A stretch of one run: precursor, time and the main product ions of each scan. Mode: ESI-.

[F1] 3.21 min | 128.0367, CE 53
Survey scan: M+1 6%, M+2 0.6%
82.0301 | 27
100.0566 | 8
128.0367 | 999

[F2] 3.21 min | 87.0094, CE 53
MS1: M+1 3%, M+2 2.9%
62.0135 | 145
72.0337 | 156
75.3125 | 153
82.4483 | 158
87.0094 | 999

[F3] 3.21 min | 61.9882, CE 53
61.9883 | 999

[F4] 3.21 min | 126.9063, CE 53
68.0622 | 8
82.9463 | 10
90.0901 | 6
120.1126 | 7
126.9065 | 999

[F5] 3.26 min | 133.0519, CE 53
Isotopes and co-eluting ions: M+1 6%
57.0343 | 238
71.0138 | 356
72.9933 | 159
75.0092 | 183
87.0094 | 140
91.9994 | 135
130.9812 | 173
133.0520 | 999

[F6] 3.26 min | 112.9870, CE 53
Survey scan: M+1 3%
68.9957 | 999
81.9536 | 273
81.9618 | 86
83.8651 | 81

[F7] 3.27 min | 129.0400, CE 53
55.0898 | 260
57.6288 | 286
58.9794 | 294
63.6759 | 292
64.6387 | 354
94.3785 | 330
100.5943 | 336
129.0399 | 999

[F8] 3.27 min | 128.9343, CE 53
70.0561 | 852
84.7713 | 904
86.1661 | 999
87.8171 | 848
88.0423 | 907

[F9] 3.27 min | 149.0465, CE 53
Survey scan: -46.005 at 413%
56.4927 | 351
75.0091 | 765
109.4745 | 410
115.2631 | 600
149.0465 | 999

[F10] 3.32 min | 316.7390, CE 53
51.0573 | 93
62.7572 | 121
104.7822 | 117
126.9062 | 999
316.7382 | 342

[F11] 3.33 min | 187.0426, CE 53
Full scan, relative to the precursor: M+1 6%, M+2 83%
82.1175 | 214
91.9746 | 283
115.0222 | 924
116.8755 | 236
187.0429 | 999

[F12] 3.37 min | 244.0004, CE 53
52.9526 | 96
104.9123 | 92
119.0516 | 270
120.0550 | 999
164.0445 | 701
244.0008 | 311

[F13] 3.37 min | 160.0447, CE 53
59.6434 | 971
62.6821 | 781
67.5886 | 837
67.5924 | 814
106.5669 | 965
109.0412 | 999
131.5457 | 918
148.3380 | 865

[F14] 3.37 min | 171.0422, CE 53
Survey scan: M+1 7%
51.3145 | 153
65.4963 | 160
100.0412 | 999
129.0395 | 175
141.1902 | 197

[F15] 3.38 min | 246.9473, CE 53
79.9577 | 104
80.0273 | 65
91.9750 | 51
96.9612 | 141
108.0230 | 999
123.0468 | 164
152.0126 | 895
165.0569 | 59
167.0359 | 795

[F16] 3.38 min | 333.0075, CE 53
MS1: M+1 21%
73.9783 | 75
79.9577 | 104
84.9395 | 75
89.0400 | 91
91.0201 | 136
91.9721 | 97
117.0361 | 967
121.9158 | 87
195.0463 | 122
251.0336 | 103
252.0416 | 93
253.0508 | 999
326.1544 | 79
333.0073 | 477

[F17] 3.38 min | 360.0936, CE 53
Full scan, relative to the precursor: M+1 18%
70.9518 | 425
91.9745 | 999
250.7727 | 553
282.9764 | 490

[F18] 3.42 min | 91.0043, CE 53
59.4257 | 883
61.4594 | 863
62.1632 | 924
73.0346 | 909
74.2670 | 898
85.4551 | 999

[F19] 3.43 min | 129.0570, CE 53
53.0323 | 298
62.9897 | 363
84.9438 | 988
129.0566 | 999

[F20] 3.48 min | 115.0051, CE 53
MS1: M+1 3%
57.6860 | 124
60.9130 | 121
70.2195 | 131
71.0139 | 999
73.3382 | 125
96.3021 | 173

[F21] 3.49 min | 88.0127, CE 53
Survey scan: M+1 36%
57.0771 | 280
65.7428 | 326
88.0129 | 999

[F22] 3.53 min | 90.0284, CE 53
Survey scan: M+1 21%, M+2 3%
53.8159 | 15
56.3112 | 15
60.1959 | 17
60.9410 | 17
72.0172 | 29
74.6743 | 17
78.2509 | 16
80.4601 | 18
90.0285 | 999

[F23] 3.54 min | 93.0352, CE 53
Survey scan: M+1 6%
65.0396 | 54
93.0354 | 999

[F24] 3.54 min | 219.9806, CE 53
93.0354 | 206
94.0387 | 999
96.0432 | 36
98.9571 | 33
138.0290 | 289
140.0334 | 45
219.9801 | 82

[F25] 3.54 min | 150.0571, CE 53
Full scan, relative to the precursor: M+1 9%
93.0355 | 999
118.0318 | 37
150.0571 | 266

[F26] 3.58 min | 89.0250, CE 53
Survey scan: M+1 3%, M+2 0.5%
71.0140 | 28
81.8987 | 5
87.0093 | 21
89.0250 | 999

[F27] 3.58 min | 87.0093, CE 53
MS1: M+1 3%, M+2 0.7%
59.0137 | 100
59.9851 | 32
63.9322 | 31
87.0094 | 999

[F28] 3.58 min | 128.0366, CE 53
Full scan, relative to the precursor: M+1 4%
68.0177 | 14
81.8921 | 16
82.0301 | 21
91.9758 | 30
128.0367 | 999

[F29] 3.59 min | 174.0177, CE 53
52.0299 | 81
79.9578 | 620
94.0389 | 999
174.0178 | 119

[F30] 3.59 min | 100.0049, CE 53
56.0138 | 249
75.9993 | 301
89.9221 | 268
91.9747 | 361
100.0051 | 999

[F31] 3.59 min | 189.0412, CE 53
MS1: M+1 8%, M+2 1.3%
50.9399 | 153
62.9305 | 165
68.9982 | 251
78.1068 | 186
99.0098 | 618
101.0142 | 257
129.0206 | 369
131.0249 | 999
133.9715 | 176

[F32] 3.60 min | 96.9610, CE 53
79.9578 | 285
96.9611 | 999

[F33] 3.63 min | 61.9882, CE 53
61.9882 | 999

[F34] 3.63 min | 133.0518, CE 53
50.0745 | 174
51.0394 | 152
57.0344 | 213
57.9894 | 163
71.0140 | 293
72.9932 | 382
74.0721 | 181
87.0455 | 252
91.9735 | 191
133.0518 | 999

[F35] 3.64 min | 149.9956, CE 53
59.9356 | 34
91.9724 | 60
91.9773 | 42
93.0353 | 999
106.0059 | 43
108.8717 | 32

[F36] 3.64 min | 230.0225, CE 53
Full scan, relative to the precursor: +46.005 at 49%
51.4821 | 749
52.9466 | 655
53.2822 | 613
60.4971 | 706
66.6873 | 786
78.0105 | 646
87.6116 | 757
102.5303 | 715
109.8216 | 758
177.9280 | 876
187.6732 | 999

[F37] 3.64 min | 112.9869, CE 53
54.8934 | 66
68.9959 | 999
71.0565 | 70
79.8055 | 66
104.6428 | 73

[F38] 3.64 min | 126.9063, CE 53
64.0520 | 26
78.0478 | 26
82.9466 | 89
84.0672 | 27
126.9064 | 999

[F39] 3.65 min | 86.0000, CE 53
55.6274 | 150
61.4247 | 119
86.0001 | 999

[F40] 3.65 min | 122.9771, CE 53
79.9577 | 999
91.9763 | 37
94.9817 | 205
122.9771 | 258

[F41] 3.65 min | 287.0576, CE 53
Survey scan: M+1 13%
91.9766 | 226
115.0223 | 999
157.0320 | 282
263.2852 | 156
265.1140 | 149
287.0586 | 485

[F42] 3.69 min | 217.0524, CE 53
93.0354 | 999
96.9610 | 39
137.0257 | 327

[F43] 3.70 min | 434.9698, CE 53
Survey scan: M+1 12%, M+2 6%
52.9824 | 97
91.9762 | 230
93.0355 | 999
121.8935 | 121
134.1421 | 114
136.1203 | 119
137.0256 | 220
183.0449 | 143
216.9817 | 207
308.7831 | 160

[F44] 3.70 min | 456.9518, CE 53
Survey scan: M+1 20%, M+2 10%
91.9730 | 54
93.0353 | 999
96.9613 | 84
137.0258 | 346
196.8804 | 47
216.9814 | 96
456.9517 | 143

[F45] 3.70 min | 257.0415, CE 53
51.3457 | 658
51.5478 | 644
53.4741 | 614
59.0705 | 690
79.3214 | 746
86.5432 | 809
105.6553 | 852
163.6485 | 999
178.3605 | 777
234.7844 | 878
250.6286 | 845

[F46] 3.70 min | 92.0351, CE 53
51.9133 | 165
68.0565 | 195
83.0084 | 213
92.0351 | 999

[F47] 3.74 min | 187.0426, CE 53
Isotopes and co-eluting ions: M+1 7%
55.9421 | 41
75.8848 | 42
91.9740 | 180
115.0223 | 757
187.0428 | 999

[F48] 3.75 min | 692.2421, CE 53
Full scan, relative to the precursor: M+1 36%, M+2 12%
93.0355 | 999
96.9613 | 40
137.0255 | 245
216.9821 | 78

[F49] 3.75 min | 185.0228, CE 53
57.3575 | 703
100.0057 | 871
108.4283 | 838
122.0813 | 850
125.8255 | 817
150.7820 | 814
163.7801 | 999

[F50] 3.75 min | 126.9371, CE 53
56.6385 | 344
60.4475 | 384
67.0773 | 454
75.2506 | 443
81.6082 | 465
82.9465 | 999
83.8558 | 425

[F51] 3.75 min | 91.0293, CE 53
62.9901 | 219
64.4270 | 218
85.8250 | 265
86.8020 | 210
91.0296 | 999

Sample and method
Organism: Rattus norvegicus
Mass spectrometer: Thermo Q Exactive Orbitrap
Sample: treatment: vehicle (saline); health: control (group housed); time: 3 weeks treatment; material: serum; chromatography: HILIC; SeQuant ZIC-HILIC (150 x 2.1mm,5um); group: Control
Study: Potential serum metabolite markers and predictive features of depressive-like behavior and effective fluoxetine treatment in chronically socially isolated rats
